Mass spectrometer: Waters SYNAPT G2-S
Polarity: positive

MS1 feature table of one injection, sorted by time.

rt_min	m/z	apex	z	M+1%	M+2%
11.00	352.809	3.5e2	-	-	-
11.00	221.140	2.7e2	-	-	-
11.00	141.102	2.7e2	-	-	-
11.00	454.829	2.6e2	-	-	-
11.06	582.401	2.4e3	-	-	-
11.06	382.316	5.3e2	-	-	-
11.06	350.253	5.2e2	-	-	-
11.06	366.141	4.6e2	-	-	-
11.06	303.105	4.6e2	-	-	-
11.06	130.159	3.5e2	-	-	-
11.06	789.589	3.5e2	-	-	-
11.06	401.141	3.4e2	-	-	-
11.06	210.111	3.0e2	-	-	-
11.14	273.167	3.3e3	-	-	-
11.14	566.886	7.5e2	-	-	-
11.14	530.846	6.5e2	-	-	-
11.14	178.123	5.9e2	-	-	-
11.14	287.146	5.0e2	-	-	-
11.14	285.129	4.5e2	-	-	-
11.14	147.092	3.9e2	-	-	-
11.14	165.103	3.9e2	-	-	-
11.14	520.816	3.8e2	-	-	-
11.14	128.954	3.1e2	-	-	-
11.14	184.111	2.8e2	-	-	-
11.14	150.092	2.7e2	-	-	-
11.14	829.730	2.4e2	-	-	-
11.20	178.159	3.8e2	-	-	-
11.20	259.151	3.5e2	-	-	-
11.20	166.134	3.0e2	-	-	-
11.20	357.238	2.5e2	-	-	-
11.28	677.473	5.9e2	-	-	-
11.28	259.115	5.2e2	-	-	-
11.28	846.699	3.9e2	-	-	-
11.28	134.071	3.9e2	-	-	-
11.28	165.139	3.6e2	-	-	-
11.28	612.180	3.2e2	-	-	-
11.28	126.077	2.9e2	-	-	-
11.28	445.170	2.8e2	-	-	-
11.33	273.094	2.0e3	-	-	-
11.33	405.172	1.0e3	-	-	-
11.33	150.103	8.1e2	-	-	-
11.33	802.793	5.5e2	-	-	-
11.33	201.111	5.1e2	-	-	-
11.33	250.867	3.8e2	-	-	-
11.33	269.207	3.1e2	-	-	-
11.33	350.265	2.9e2	-	-	-
11.33	686.199	2.9e2	-	-	-
11.41	611.422	1.5e3	-	-	-
11.41	608.944	9.7e2	-	-	-
11.41	220.111	4.7e2	-	-	-
11.41	305.156	4.6e2	-	-	-
11.41	459.275	4.4e2	-	-	-
11.41	724.779	4.1e2	-	-	-
11.41	153.103	3.8e2	-	-	-
11.41	172.112	3.6e2	-	-	-
11.41	684.205	2.9e2	-	-	-
11.41	377.178	2.8e2	-	-	-
11.41	766.750	2.3e2	-	-	-
11.47	137.108	1.2e3	-	-	-
11.47	410.851	5.3e2	-	-	-
11.47	139.124	5.1e2	-	-	-
11.47	327.251	4.9e2	-	-	-
11.47	702.864	4.5e2	-	-	-
11.47	733.540	4.1e2	-	-	-
11.47	789.634	3.9e2	-	-	-
11.47	199.093	3.2e2	-	-	-
11.47	195.122	3.2e2	-	-	-
11.47	167.118	2.7e2	-	-	-
11.47	192.174	2.7e2	-	-	-
11.47	749.526	2.5e2	-	-	-
11.53	162.103	9.3e2	-	-	-
11.53	393.298	6.3e2	-	-	-
11.53	471.287	6.0e2	-	-	-
11.53	656.793	4.7e2	-	-	-
11.53	204.124	3.9e2	-	-	-
11.53	262.180	3.4e2	-	-	-
11.53	396.871	3.2e2	-	-	-
11.53	455.314	3.2e2	-	-	-
11.53	789.609	2.1e2	-	-	-
11.61	367.152	1.3e3	-	-	-
11.61	174.128	1.3e3	-	-	-
11.61	218.108	9.9e2	-	-	-
11.61	383.126	7.2e2	-	-	-
11.61	227.126	6.0e2	-	-	-
11.61	226.160	5.4e2	-	-	-
11.61	181.108	3.6e2	-	-	-
11.61	409.271	3.3e2	-	-	-
11.61	152.108	3.2e2	-	-	-
11.61	395.239	2.9e2	-	-	-
11.61	221.074	2.7e2	-	-	-
11.67	677.440	2.0e3	-	-	-
11.67	361.146	1.5e3	-	-	-
11.67	661.462	1.3e3	-	-	-
11.67	640.441	1.1e3	-	-	-
11.67	360.243	1.1e3	-	-	-
11.67	233.078	1.0e3	-	-	-
11.67	329.229	4.7e2	-	-	-
11.67	692.830	3.2e2	-	-	-
11.67	228.233	2.5e2	-	-	-
11.67	207.125	2.1e2	-	-	-
11.67	549.194	2.1e2	-	-	-
11.75	166.109	5.3e2	-	-	-
11.75	478.832	5.2e2	-	-	-
11.75	317.137	4.2e2	-	-	-
11.75	761.564	3.5e2	-	-	-
11.75	171.064	3.3e2	-	-	-
11.80	377.211	4.9e2	-	-	-
11.80	231.252	2.7e2	-	-	-
11.80	206.130	2.7e2	-	-	-
11.80	175.123	2.6e2	-	-	-
11.80	336.839	2.5e2	-	-	-
11.88	260.896	4.9e2	-	-	-
11.88	425.133	4.7e2	-	-	-
11.88	277.104	4.4e2	-	-	-
11.88	241.177	3.7e2	-	-	-
11.88	251.127	3.6e2	-	-	-
11.88	429.318	3.5e2	-	-	-
11.88	138.092	3.4e2	-	-	-
11.88	612.188	3.2e2	-	-	-
11.88	120.082	3.0e2	-	-	-
11.88	208.144	2.0e2	-	-	-
11.94	171.100	1.3e3	-	-	-
11.94	469.328	8.0e2	-	-	-
11.94	421.145	6.2e2	-	-	-
11.94	150.977	5.4e2	-	-	-
11.94	274.173	4.9e2	-	-	-
11.94	172.112	3.2e2	-	-	-
11.94	437.206	3.1e2	-	-	-
11.94	441.108	3.0e2	-	-	-
12.00	357.147	1.6e3	1	20	-
12.00	485.301	9.1e2	-	-	-
12.00	175.132	6.2e2	-	-	-
12.00	245.136	5.5e2	-	-	-
12.00	289.069	4.8e2	-	-	-
12.00	359.205	4.3e2	-	-	-
12.00	845.701	4.2e2	-	-	-
12.00	114.092	3.1e2	-	-	-
12.00	391.155	3.1e2	-	-	-
12.00	194.130	3.0e2	-	-	-
12.00	672.767	2.9e2	-	-	-
12.00	272.154	2.9e2	-	-	-
12.00	217.146	2.6e2	-	-	-
12.08	123.092	1.7e3	-	-	-
12.08	375.214	1.6e3	1	23	-
12.08	261.131	1.2e3	-	-	-
12.08	669.463	9.5e2	-	-	-
12.08	187.094	7.3e2	-	-	-
12.08	174.082	7.0e2	-	-	-
12.08	289.125	6.5e2	-	-	-
12.08	650.841	5.4e2	-	-	-
12.08	179.118	4.9e2	-	-	-
12.08	312.259	4.4e2	-	-	-
12.08	135.092	3.7e2	-	-	-
12.08	465.173	3.3e2	-	-	-
12.08	389.094	3.0e2	-	-	-
12.08	284.295	2.8e2	-	-	-
12.08	150.091	2.7e2	-	-	-
12.13	373.120	1.1e3	-	-	-
12.13	152.119	7.2e2	-	-	-
12.13	285.203	7.1e2	-	-	-
12.13	377.120	6.7e2	-	-	-
12.13	193.132	5.8e2	-	-	-
12.13	640.825	3.9e2	-	-	-
12.13	259.096	3.0e2	-	-	-
12.13	252.876	2.9e2	-	-	-
12.13	505.167	2.8e2	-	-	-
12.13	192.113	2.7e2	-	-	-
12.13	666.831	2.5e2	-	-	-
12.21	148.113	4.8e2	-	-	-
12.21	325.141	4.2e2	-	-	-
12.21	803.649	3.6e2	-	-	-
12.21	192.138	3.3e2	-	-	-
12.21	829.723	2.5e2	-	-	-
12.27	201.073	1.3e3	-	-	-
12.27	355.152	6.8e2	-	-	-
12.27	368.424	4.3e2	-	-	-
12.27	724.785	3.5e2	-	-	-
12.27	789.634	3.4e2	-	-	-
12.27	264.844	3.2e2	-	-	-
12.27	266.171	2.6e2	-	-	-
12.27	338.107	2.5e2	-	-	-
12.35	279.093	1.6e3	-	-	-
12.35	122.097	1.6e3	-	-	-
12.35	125.108	1.5e3	-	-	-
12.35	355.071	7.4e2	-	-	-
12.35	355.280	6.6e2	-	-	-
12.35	273.132	4.4e2	-	-	-
12.35	413.323	4.0e2	-	-	-
12.35	257.099	3.7e2	-	-	-
12.35	388.392	3.5e2	-	-	-
12.35	361.240	3.4e2	-	-	-
12.35	181.115	3.0e2	-	-	-
12.35	159.101	2.4e2	-	-	-
12.35	444.243	2.1e2	-	-	-
12.41	354.285	9.2e2	-	-	-
12.41	631.105	6.5e2	-	-	-
12.41	294.938	5.3e2	-	-	-
12.41	656.792	4.8e2	-	-	-
12.41	336.129	3.9e2	-	-	-
12.41	156.081	3.8e2	-	-	-
12.41	250.177	3.5e2	-	-	-
12.41	221.077	3.1e2	-	-	-
12.41	121.076	3.1e2	-	-	-
12.41	235.130	2.5e2	-	-	-
12.47	257.136	1.6e3	-	-	-
12.47	239.089	6.3e2	-	-	-
12.47	441.300	5.2e2	-	-	-
12.47	221.163	5.0e2	-	-	-
12.47	190.097	4.5e2	-	-	-
12.47	259.151	4.3e2	-	-	-
12.47	818.666	3.9e2	-	-	-
12.47	189.052	3.9e2	-	-	-
12.47	588.804	3.9e2	-	-	-
12.47	226.158	3.5e2	-	-	-
12.47	308.206	3.5e2	-	-	-
12.47	533.219	3.1e2	-	-	-
12.47	203.129	3.1e2	-	-	-
12.47	691.490	2.8e2	-	-	-
12.47	473.343	2.7e2	-	-	-
12.47	338.340	2.6e2	-	-	-
12.47	289.161	2.4e2	-	-	-
12.47	246.103	2.4e2	-	-	-
12.47	255.059	2.4e2	-	-	-
12.54	180.113	6.0e2	-	-	-
12.54	155.154	4.4e2	-	-	-
12.54	207.098	4.3e2	-	-	-
12.54	745.590	4.3e2	-	-	-
12.54	130.159	3.7e2	-	-	-
12.54	194.128	3.2e2	-	-	-
12.54	327.250	3.0e2	-	-	-
12.54	240.003	2.9e2	-	-	-
12.54	401.145	2.7e2	-	-	-
12.54	428.826	2.7e2	-	-	-
12.54	801.691	2.6e2	-	-	-
12.54	122.072	2.5e2	-	-	-
12.54	815.701	2.5e2	-	-	-
12.54	192.174	1.7e2	-	-	-
12.60	761.571	8.1e2	1	55	-
12.60	103.076	5.7e2	-	-	-
12.60	139.099	5.7e2	-	-	-
12.60	399.249	4.9e2	-	-	-
12.60	705.506	4.9e2	-	-	-
12.60	168.114	4.6e2	-	-	-
12.60	284.331	4.3e2	-	-	-
12.60	152.082	3.7e2	-	-	-
12.60	133.077	3.3e2	-	-	-
12.60	251.123	2.9e2	-	-	-
12.60	345.186	2.6e2	-	-	-
12.68	705.131	3.4e3	1	64	66
12.68	317.120	2.6e3	-	-	-
12.68	230.248	1.4e3	-	-	-
12.68	315.178	1.1e3	-	-	-
12.68	787.581	6.3e2	1	43	-
12.68	333.094	6.3e2	-	-	-
12.68	177.114	4.9e2	-	-	-
12.68	220.108	3.9e2	-	-	-
12.68	279.156	3.3e2	-	-	-
12.68	286.309	3.2e2	-	-	-
12.68	100.076	2.9e2	-	-	-
12.68	184.112	2.9e2	-	-	-
12.68	190.109	2.6e2	-	-	-
12.74	111.092	9.5e2	-	-	-
12.74	215.089	7.6e2	-	-	-
12.74	642.816	3.8e2	-	-	-
12.74	100.957	3.4e2	-	-	-
12.74	261.145	2.9e2	-	-	-
12.74	256.264	2.6e2	-	-	-
12.82	301.162	1.0e3	-	-	-
12.82	373.219	5.7e2	-	-	-
12.82	352.901	5.1e2	-	-	-
12.82	226.160	4.7e2	-	-	-
12.82	302.078	3.6e2	-	-	-
12.82	161.107	3.2e2	-	-	-
12.82	453.848	2.8e2	-	-	-
12.82	295.151	2.4e2	-	-	-
12.82	389.249	2.1e2	-	-	-
12.88	663.452	2.4e3	-	-	-
12.88	258.281	6.1e2	-	-	-
12.88	164.119	5.9e2	-	-	-
12.88	139.087	5.4e2	-	-	-
12.88	151.099	3.9e2	-	-	-
12.88	114.894	3.7e2	-	-	-
12.88	551.632	2.8e2	-	-	-
12.88	613.181	2.8e2	-	-	-
12.88	120.081	2.3e2	-	-	-
12.88	141.983	2.1e2	-	-	-
12.93	187.126	1.3e3	-	-	-
12.93	190.134	4.4e2	-	-	-
12.93	191.130	3.6e2	-	-	-
13.01	179.064	1.3e3	-	-	-
13.01	171.101	1.0e3	-	-	-
13.01	271.188	1.0e3	-	-	-
13.01	229.105	5.8e2	-	-	-
13.01	382.317	4.1e2	-	-	-
13.01	167.118	3.9e2	-	-	-
13.01	262.181	3.8e2	-	-	-
13.01	333.335	3.1e2	-	-	-
13.01	232.170	2.3e2	-	-	-
13.07	293.172	3.8e2	-	-	-
13.07	411.864	3.3e2	-	-	-
13.07	437.207	2.7e2	-	-	-
13.07	124.076	2.6e2	-	-	-
13.15	102.128	3.1e3	-	-	-
13.15	213.110	1.5e3	-	-	-
13.15	248.870	1.2e3	-	-	-
13.15	259.915	8.1e2	-	-	-
13.15	123.941	7.8e2	-	-	-
13.15	139.915	7.3e2	-	-	-
13.15	354.896	5.8e2	-	-	-
13.15	274.169	5.6e2	-	-	-
13.15	658.790	4.8e2	-	-	-
13.15	287.147	4.2e2	-	-	-
13.15	412.852	3.9e2	-	-	-
13.21	106.951	3.1e3	-	-	-
13.21	122.925	3.0e3	-	-	-
13.21	462.861	2.9e3	-	-	-
13.21	394.873	2.7e3	-	-	-
13.21	174.938	2.3e3	-	-	-
13.21	483.178	2.2e3	-	-	-
13.21	232.897	1.8e3	-	-	-
13.21	216.923	1.7e3	-	-	-
13.21	598.835	1.7e3	-	-	-
13.21	530.847	1.6e3	-	-	-
13.21	310.913	1.5e3	-	-	-
13.21	274.873	1.3e3	-	-	-
13.21	368.871	1.3e3	-	-	-
13.21	436.858	1.3e3	-	-	-
13.21	352.897	1.2e3	-	-	-
13.21	326.886	1.1e3	-	-	-
13.21	640.819	1.1e3	-	-	-
13.21	234.894	1.0e3	-	-	-
13.21	410.850	9.7e2	-	-	-
13.21	452.831	9.5e2	-	-	-
13.21	384.845	9.1e2	-	-	-
13.21	190.912	8.8e2	-	-	-
13.21	463.878	8.8e2	-	-	-
13.21	624.847	8.5e2	-	-	-
13.21	112.896	8.3e2	-	-	-
13.21	656.794	8.2e2	-	-	-
13.21	808.742	8.2e2	-	-	-
13.21	504.845	8.0e2	-	-	-
13.21	844.776	7.7e2	-	-	-
13.21	546.822	7.6e2	-	-	-
13.21	290.075	6.1e2	-	-	-
13.21	740.759	6.0e2	-	-	-
13.21	520.818	6.0e2	-	-	-
13.21	845.694	5.9e2	-	-	-
13.21	556.858	5.8e2	-	-	-
13.21	178.122	5.5e2	-	-	-
13.21	698.771	5.4e2	-	-	-
13.21	260.897	5.2e2	-	-	-
13.21	370.869	5.1e2	-	-	-
13.21	479.851	5.0e2	-	-	-
13.21	751.801	5.0e2	-	-	-
13.21	395.889	5.0e2	-	-	-
13.21	318.124	4.7e2	-	-	-
13.21	782.733	4.6e2	-	-	-
13.21	398.241	4.5e2	-	-	-
13.21	259.118	4.3e2	-	-	-
13.21	305.156	4.0e2	-	-	-
13.21	320.863	4.0e2	-	-	-
13.21	292.073	4.0e2	-	-	-
13.21	818.674	3.1e2	-	-	-
13.29	718.833	3.4e3	-	-	-
13.29	582.861	3.2e3	-	-	-
13.29	566.888	3.1e3	-	-	-
13.29	786.822	3.1e3	-	-	-
13.29	650.848	2.9e3	-	-	-
13.29	702.860	2.8e3	-	-	-
13.29	194.118	2.8e3	-	-	-
13.29	514.874	2.5e3	-	-	-
13.29	144.983	2.4e3	-	-	-
13.29	770.849	2.4e3	-	-	-
13.29	105.954	2.3e3	-	-	-
13.29	498.900	2.2e3	-	-	-
13.29	802.795	2.1e3	-	-	-
13.29	634.874	2.1e3	-	-	-
13.29	734.810	1.9e3	-	-	-
13.29	666.821	1.9e3	-	-	-
13.29	294.939	1.6e3	-	-	-
13.29	420.884	1.3e3	-	-	-
13.29	146.981	1.3e3	-	-	-
13.29	760.820	1.2e3	-	-	-
13.29	750.783	1.1e3	-	-	-
13.29	682.796	1.0e3	-	-	-
13.29	803.810	9.6e2	-	-	-
13.29	447.903	9.5e2	-	-	-
13.29	244.925	8.9e2	-	-	-
13.29	692.832	8.8e2	-	-	-
13.29	488.871	8.6e2	-	-	-
13.29	792.762	8.5e2	-	-	-
13.29	243.941	8.0e2	-	-	-
13.29	478.834	7.9e2	-	-	-
13.29	614.811	7.2e2	-	-	-
13.29	107.968	6.8e2	-	-	-
13.29	438.857	5.8e2	-	-	-
13.29	250.868	5.4e2	-	-	-
13.29	126.078	5.3e2	-	-	-
13.29	124.923	5.1e2	-	-	-
13.29	193.132	5.0e2	-	-	-
